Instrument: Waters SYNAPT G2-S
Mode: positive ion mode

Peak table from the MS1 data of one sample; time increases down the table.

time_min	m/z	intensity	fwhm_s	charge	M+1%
3.01	208.169	4.4e2	37	-	-
3.01	328.211	4.4e2	28	-	-
3.01	315.084	4.4e2	5	-	-
3.01	124.024	4.2e2	41	-	-
3.01	181.123	4.2e2	12	-	-
3.03	194.103	1.6e3	19	-	-
3.03	193.098	1.4e3	18	-	-
3.03	305.160	1.0e3	13	-	-
3.03	330.227	9.2e2	19	-	-
3.03	190.049	9.1e2	12	-	-
3.03	154.072	8.8e2	18	-	-
3.03	491.116	6.7e2	9	-	-
3.03	304.165	6.0e2	26	-	-
3.03	311.166	6.0e2	9	-	-
3.03	165.091	5.9e2	12	-	-
3.03	164.071	5.8e2	18	-	-
3.03	268.164	5.8e2	22	-	-
3.03	360.202	5.6e2	28	-	-
3.03	416.262	5.4e2	27	-	-
3.03	261.090	5.3e2	22	-	-
3.03	189.124	5.1e2	37	-	-
3.03	219.076	4.8e2	11	-	-
3.04	182.067	2.1e3	21	-	-
3.04	237.149	2.0e3	7	1	27
3.04	151.039	1.3e3	10	-	-
3.04	227.139	8.6e2	14	-	-
3.04	241.118	8.1e2	15	-	-
3.04	292.166	7.7e2	6	-	-
3.04	128.107	6.1e2	27	-	-
3.04	294.144	5.3e2	20	-	-
3.04	297.156	4.7e2	9	-	-
3.04	327.139	4.6e2	5	-	-
3.04	214.107	4.4e2	32	-	-
3.04	267.097	4.2e2	16	-	-
3.06	146.117	2.0e3	9	-	-
3.06	310.212	1.4e3	12	-	-
3.06	197.117	1.1e3	11	-	-
3.06	233.092	9.5e2	13	-	-
3.06	211.108	7.6e2	32	-	-
3.06	267.144	5.8e2	18	-	-
3.06	117.074	5.6e2	9	-	-
3.06	205.082	5.3e2	18	-	-
3.06	228.123	4.1e2	11	-	-
3.08	135.080	1.1e3	10	-	-
3.08	216.123	7.0e2	8	-	-
3.08	326.145	6.0e2	11	-	-
3.08	197.059	5.2e2	7	-	-
3.08	287.092	4.6e2	9	-	-
3.09	290.150	1.5e3	12	-	-
3.09	199.063	1.2e3	14	-	-
3.09	514.532	6.8e2	44	-	-
3.09	198.074	6.7e2	6	-	-
3.09	299.160	6.7e2	8	-	-
3.09	463.992	6.0e2	11	-	-
3.09	234.133	5.8e2	9	-	-
3.09	153.091	4.1e2	17	-	-
3.11	167.082	1.4e3	16	-	-
3.11	244.117	9.8e2	8	-	-
3.11	160.096	9.1e2	15	-	-
3.11	155.045	9.0e2	16	-	-
3.11	149.071	4.8e2	37	-	-
3.13	216.086	5.2e2	24	-	-
3.15	267.134	1.4e3	19	-	-
3.15	302.149	8.6e2	12	-	-
3.15	343.149	8.2e2	9	-	-
3.15	225.122	7.4e2	6	-	-
3.15	253.155	4.4e2	17	-	-
3.15	325.139	4.4e2	14	-	-
3.15	197.079	4.3e2	16	-	-
3.16	165.066	2.1e3	16	-	-
3.16	433.111	1.9e3	8	1	30
3.16	213.087	1.5e3	12	-	-
3.16	507.112	9.1e2	10	-	-
3.16	158.464	5.9e2	12	-	-
3.16	163.040	5.9e2	13	-	-
3.18	140.107	1.4e3	20	-	-
3.18	285.123	1.2e3	13	-	-
3.18	158.427	6.0e2	8	-	-
3.18	227.201	5.0e2	7	-	-
3.18	198.076	4.7e2	7	-	-
3.18	112.075	4.7e2	20	-	-
3.20	256.104	2.0e3	18	1	20
3.20	177.164	1.9e3	8	1	16
3.20	290.157	1.0e3	6	-	-
3.20	341.177	7.2e2	6	-	-
3.20	136.075	6.9e2	28	-	-
3.20	411.198	5.0e2	4	-	-
3.20	112.050	4.7e2	17	-	-
3.20	324.227	4.4e2	8	-	-
3.20	159.091	4.4e2	9	-	-
3.20	231.080	4.1e2	16	-	-
3.21	196.073	2.0e3	16	-	-
3.21	177.054	9.1e2	17	-	-
3.21	125.034	6.1e2	13	-	-
3.21	343.045	4.9e2	15	-	-
3.21	263.081	4.8e2	9	-	-
3.21	295.077	4.7e2	14	-	-
3.21	685.198	4.7e2	6	-	-
3.21	186.075	4.6e2	11	-	-
3.21	245.078	4.2e2	14	-	-
3.21	298.092	4.1e2	10	-	-
3.23	144.081	2.3e3	8	1	11
3.23	209.055	2.2e3	16	-	-
3.23	154.061	1.7e3	9	-	-
3.23	191.045	1.7e3	14	-	-
3.23	267.058	9.3e2	15	-	-
3.23	217.097	8.9e2	23	-	-
3.23	167.070	8.5e2	14	-	-
3.23	179.045	7.8e2	13	-	-
3.23	335.109	6.8e2	8	-	-
3.23	158.398	6.4e2	8	-	-
3.23	279.093	6.1e2	20	-	-
3.23	385.204	5.3e2	9	-	-
3.23	158.451	4.9e2	15	-	-
3.23	363.160	4.4e2	8	-	-
3.23	158.471	4.1e2	11	-	-
3.26	341.180	1.2e3	12	-	-
3.26	319.135	8.7e2	8	-	-
3.26	423.162	8.2e2	7	-	-
3.26	379.135	7.1e2	9	-	-
3.26	399.125	4.6e2	9	-	-
3.28	103.054	1.0e3	11	-	-
3.28	327.067	4.4e2	9	-	-
3.28	327.163	4.1e2	7	-	-
3.30	266.150	1.6e3	7	-	-
3.31	299.054	1.1e3	12	-	-
3.31	244.079	7.8e2	12	-	-
3.31	179.118	6.7e2	13	-	-
3.31	533.128	5.3e2	7	-	-
3.33	221.092	2.1e3	6	-	-
3.33	245.092	2.0e3	6	1	15
3.33	175.086	2.0e3	7	-	-
3.33	158.060	1.1e3	6	-	-
3.33	114.065	6.0e2	16	-	-
3.33	246.055	5.6e2	7	-	-
3.33	445.075	5.4e2	4	-	-
3.33	267.132	5.2e2	8	-	-
3.33	166.052	4.8e2	13	-	-
3.35	382.149	1.9e3	6	-	-
3.35	294.057	1.7e3	10	-	-
3.35	220.082	1.3e3	6	-	-
3.35	306.148	5.8e2	14	-	-
3.35	176.090	4.8e2	10	-	-
3.35	144.369	4.7e2	4	-	-
3.35	170.059	4.6e2	7	-	-
3.35	294.145	4.6e2	5	-	-
3.35	144.326	4.1e2	5	-	-
3.35	246.093	4.1e2	7	-	-
3.36	138.055	1.6e3	19	-	-
3.36	182.058	1.6e3	7	-	-
3.36	144.065	1.1e3	19	3	43
3.36	186.076	1.0e3	11	-	-
3.36	206.117	6.7e2	5	-	-
3.36	206.101	6.4e2	13	-	-
3.36	188.091	6.2e2	8	-	-
3.36	343.135	5.1e2	6	-	-
3.38	256.048	1.9e3	7	-	-
3.38	244.154	1.1e3	5	-	-
3.38	114.066	9.8e2	13	-	-
3.38	399.106	8.1e2	10	-	-
3.38	169.122	6.9e2	9	-	-
3.40	259.095	1.7e3	9	-	-
3.40	267.137	1.6e3	9	-	-
3.40	332.133	1.5e3	7	1	21
3.40	140.070	8.7e2	11	-	-
3.40	128.071	8.6e2	21	-	-
3.40	184.108	5.6e2	9	-	-
3.40	144.392	5.4e2	11	-	-
3.40	351.139	4.1e2	4	-	-
3.42	162.022	1.8e3	11	-	-
3.42	134.060	1.2e3	10	-	-
3.42	215.049	1.0e3	6	-	-
3.42	136.039	1.0e3	9	-	-
3.42	505.096	9.8e2	7	-	-
3.42	174.112	7.4e2	6	-	-
3.42	198.076	6.8e2	8	-	-
3.42	242.099	5.4e2	5	-	-
3.42	199.075	5.4e2	7	-	-
3.42	185.117	4.7e2	6	-	-
3.43	154.086	1.7e3	13	-	-
3.43	380.134	1.5e3	6	-	-
3.43	433.109	1.5e3	7	-	-
3.43	179.048	1.5e3	6	-	-
3.43	177.055	9.0e2	12	-	-
3.43	149.060	8.1e2	10	-	-
3.43	173.132	7.9e2	8	-	-
3.43	209.153	7.8e2	10	-	-
3.43	147.117	7.7e2	11	-	-
3.43	181.086	7.1e2	9	-	-
3.43	130.086	6.7e2	10	-	-
3.43	182.081	6.5e2	10	-	-
3.43	247.107	6.1e2	4	-	-
3.43	293.114	5.9e2	6	-	-
3.43	144.045	5.9e2	9	-	-
3.43	275.091	5.8e2	8	-	-
3.43	139.038	4.6e2	11	-	-
3.43	141.069	4.4e2	9	-	-
3.43	283.166	4.2e2	9	-	-
3.45	129.054	2.2e3	7	-	-
3.45	162.055	2.2e3	9	1	19
3.45	254.149	1.7e3	5	-	-
3.45	265.119	1.7e3	8	-	-
3.45	213.123	1.4e3	7	-	-
3.45	380.132	1.3e3	7	-	-
3.45	156.102	1.3e3	11	-	-
3.45	269.149	1.2e3	9	-	-
3.45	207.138	1.2e3	8	-	-
3.45	152.070	1.1e3	6	-	-
3.45	291.137	9.9e2	6	-	-
3.45	215.138	9.2e2	8	-	-
3.45	222.054	9.2e2	7	-	-
3.45	366.118	8.9e2	9	-	-
3.45	181.061	8.8e2	6	-	-
3.45	165.091	8.8e2	8	-	-
3.45	125.096	8.0e2	6	-	-
3.45	178.086	7.9e2	9	-	-
3.45	194.067	7.4e2	9	-	-
3.45	240.134	7.2e2	8	-	-
3.45	236.092	6.8e2	8	-	-
3.45	190.086	6.7e2	6	-	-
3.45	179.070	6.7e2	9	-	-
3.45	195.101	6.4e2	6	-	-
3.45	105.069	6.3e2	9	-	-
3.45	205.122	6.2e2	9	-	-
3.45	140.037	5.7e2	10	-	-
3.45	242.011	5.5e2	7	-	-
3.45	171.115	5.4e2	6	-	-
3.45	227.070	5.4e2	9	-	-
3.45	161.096	5.3e2	13	-	-
3.45	193.159	5.2e2	9	-	-
3.45	116.034	4.9e2	5	-	-
3.45	168.032	4.8e2	8	-	-
3.45	237.123	4.8e2	5	-	-
3.45	244.131	4.7e2	9	-	-
3.45	180.064	4.7e2	9	-	-
3.45	135.081	4.6e2	11	-	-
3.45	193.123	4.5e2	10	-	-
3.45	209.080	4.3e2	6	-	-
3.47	254.069	2.3e3	8	-	-
3.47	273.075	2.1e3	7	1	23
3.47	192.032	2.0e3	7	-	-
3.47	228.098	2.0e3	9	-	-
3.47	123.044	1.8e3	8	-	-
3.47	136.062	1.8e3	7	-	-
3.47	189.125	1.7e3	7	-	-
3.47	125.071	1.6e3	7	-	-
3.47	231.134	1.5e3	7	-	-
3.47	243.134	1.5e3	8	-	-
3.47	137.060	1.5e3	8	-	-
3.47	132.065	1.4e3	13	-	-
3.47	217.119	1.4e3	7	-	-
3.47	417.117	1.3e3	9	-	-
3.47	210.112	1.3e3	8	-	-
3.47	107.049	1.3e3	9	-	-
3.47	195.006	1.2e3	7	-	-
3.47	199.108	1.2e3	7	-	-
3.47	285.101	1.1e3	7	-	-
3.47	175.148	1.1e3	10	-	-
3.47	195.138	1.1e3	7	-	-
3.47	130.050	1.1e3	12	-	-
3.47	191.142	9.6e2	9	-	-
3.47	124.075	9.6e2	9	-	-
3.47	135.117	9.2e2	7	-	-
3.47	219.137	9.1e2	10	-	-
3.47	122.024	8.7e2	10	-	-
3.47	136.076	8.4e2	10	-	-
3.47	261.144	8.4e2	7	-	-
3.47	501.189	8.4e2	7	-	-
3.47	223.074	8.2e2	5	-	-
3.47	286.139	8.0e2	9	-	-
3.47	168.065	7.7e2	10	-	-
3.47	158.082	7.3e2	6	-	-
3.47	390.138	6.9e2	5	-	-
3.47	223.132	6.9e2	8	-	-
3.47	236.059	6.7e2	8	-	-
3.47	164.038	6.6e2	8	-	-
3.47	181.049	6.6e2	8	-	-
3.47	163.076	6.6e2	6	-	-
3.47	133.064	6.6e2	11	-	-
3.47	527.047	6.6e2	8	-	-
3.47	138.091	6.6e2	8	-	-
3.47	147.080	6.6e2	8	-	-
3.47	134.027	6.1e2	6	-	-
3.47	131.086	6.0e2	14	-	-
3.47	142.086	5.8e2	10	-	-
3.47	137.096	5.6e2	9	-	-
3.47	143.107	5.3e2	8	-	-
3.47	153.065	5.3e2	11	-	-
3.47	287.159	5.2e2	6	-	-
3.47	318.135	5.1e2	8	-	-
3.47	176.070	4.9e2	14	-	-
3.47	193.085	4.8e2	10	-	-
3.47	144.431	4.7e2	11	-	-
3.47	166.072	4.7e2	9	-	-
3.47	135.030	4.7e2	15	-	-
3.47	242.114	4.7e2	12	-	-
3.47	233.154	4.6e2	10	-	-
3.47	137.023	4.6e2	6	-	-
3.47	189.091	4.5e2	6	-	-
3.47	179.081	4.5e2	12	-	-
3.47	331.150	4.3e2	7	-	-
3.47	161.060	4.3e2	6	-	-
3.47	490.170	4.2e2	10	-	-
3.47	181.121	4.1e2	7	-	-
3.48	307.032	2.2e3	7	-	-
3.48	477.101	2.2e3	6	1	21
3.48	447.091	2.1e3	7	1	30
3.48	118.065	1.5e3	27	-	-
3.48	154.050	1.5e3	7	-	-
3.48	175.109	1.2e3	7	-	-
3.48	183.043	1.2e3	7	-	-
3.48	152.034	1.2e3	7	-	-
3.48	149.096	1.1e3	9	-	-
3.48	163.112	1.1e3	8	-	-
3.48	228.052	1.1e3	9	-	-
3.48	157.097	1.1e3	5	-	-
3.48	209.117	1.1e3	13	-	-
3.48	123.117	1.1e3	25	-	-
3.48	165.127	1.1e3	7	-	-
3.48	315.064	9.7e2	6	-	-
3.48	352.103	9.1e2	10	-	-
3.48	121.101	8.9e2	9	-	-
3.48	207.065	8.8e2	8	-	-
3.48	235.133	8.7e2	8	-	-
3.48	208.060	8.0e2	7	-	-
3.48	184.061	7.8e2	9	-	-
3.48	224.060	7.6e2	6	-	-
3.48	193.049	7.6e2	6	-	-
3.48	167.070	7.1e2	10	-	-
3.48	322.133	6.8e2	7	-	-
3.48	163.039	6.7e2	10	-	-
3.48	100.075	6.3e2	11	-	-
3.48	200.092	6.2e2	7	-	-
3.48	227.103	6.1e2	8	-	-
3.48	144.380	6.0e2	20	-	-
3.48	177.091	5.8e2	8	-	-
3.48	129.102	5.7e2	4	-	-
3.48	511.052	5.7e2	6	-	-
3.48	177.127	5.5e2	7	-	-
3.48	272.124	5.4e2	11	-	-
3.48	332.090	5.4e2	5	-	-
3.48	463.085	4.8e2	7	-	-
3.48	319.138	4.7e2	8	-	-
3.48	423.175	4.6e2	5	-	-
3.48	174.055	4.6e2	10	-	-
3.48	153.055	4.6e2	18	-	-
3.48	113.035	4.2e2	6	-	-
3.48	114.055	4.2e2	17	-	-
3.48	121.028	4.1e2	8	-	-
3.50	153.138	2.2e3	7	-	-
3.50	133.102	1.9e3	10	-	-
3.50	209.128	1.7e3	7	-	-
3.50	122.060	1.7e3	8	-	-
3.50	202.053	1.6e3	9	-	-
3.50	301.071	1.4e3	7	-	-
3.50	151.077	1.4e3	6	-	-
3.50	138.021	1.4e3	8	-	-
3.50	238.144	1.2e3	6	-	-
3.50	156.032	1.1e3	7	-	-
3.50	156.066	1.1e3	7	-	-
3.50	255.134	8.7e2	6	-	-
3.50	304.120	8.6e2	6	-	-
3.50	194.154	8.2e2	6	-	-
3.50	223.060	7.4e2	8	-	-
3.50	245.150	7.3e2	12	-	-
3.50	287.054	7.2e2	8	-	-
3.50	179.106	7.1e2	10	-	-
3.50	169.061	7.1e2	8	-	-
3.50	438.239	7.0e2	5	-	-
3.50	263.069	6.8e2	15	-	-
3.50	292.119	6.8e2	8	-	-
3.50	507.112	6.8e2	5	-	-
3.50	107.085	6.7e2	11	-	-
3.50	281.148	6.1e2	8	-	-
3.50	124.112	5.9e2	6	-	-
3.50	298.091	5.8e2	9	-	-
3.50	197.091	5.6e2	9	-	-
3.50	192.065	5.2e2	8	-	-
3.50	353.083	5.1e2	5	-	-
3.50	188.092	4.6e2	15	-	-
3.50	160.076	4.5e2	10	-	-
3.50	167.106	4.5e2	13	-	-
3.50	170.045	4.4e2	10	-	-
3.50	229.118	4.4e2	6	-	-
3.50	146.081	4.4e2	10	-	-
3.50	242.070	4.3e2	5	-	-
3.50	115.054	4.3e2	12	-	-
3.50	348.142	4.3e2	8	-	-
3.50	141.018	4.2e2	10	-	-
3.50	151.038	4.2e2	12	-	-
3.50	113.070	4.1e2	7	-	-
3.53	215.117	2.2e3	7	-	-
3.53	310.128	2.0e3	7	-	-
3.53	139.050	1.7e3	11	-	-
3.53	617.232	1.6e3	5	-	-
3.53	241.070	1.3e3	7	-	-
3.53	187.123	1.3e3	6	-	-
3.53	243.112	1.3e3	5	1	24
3.53	322.091	1.1e3	7	-	-
3.53	435.127	8.1e2	12	-	-
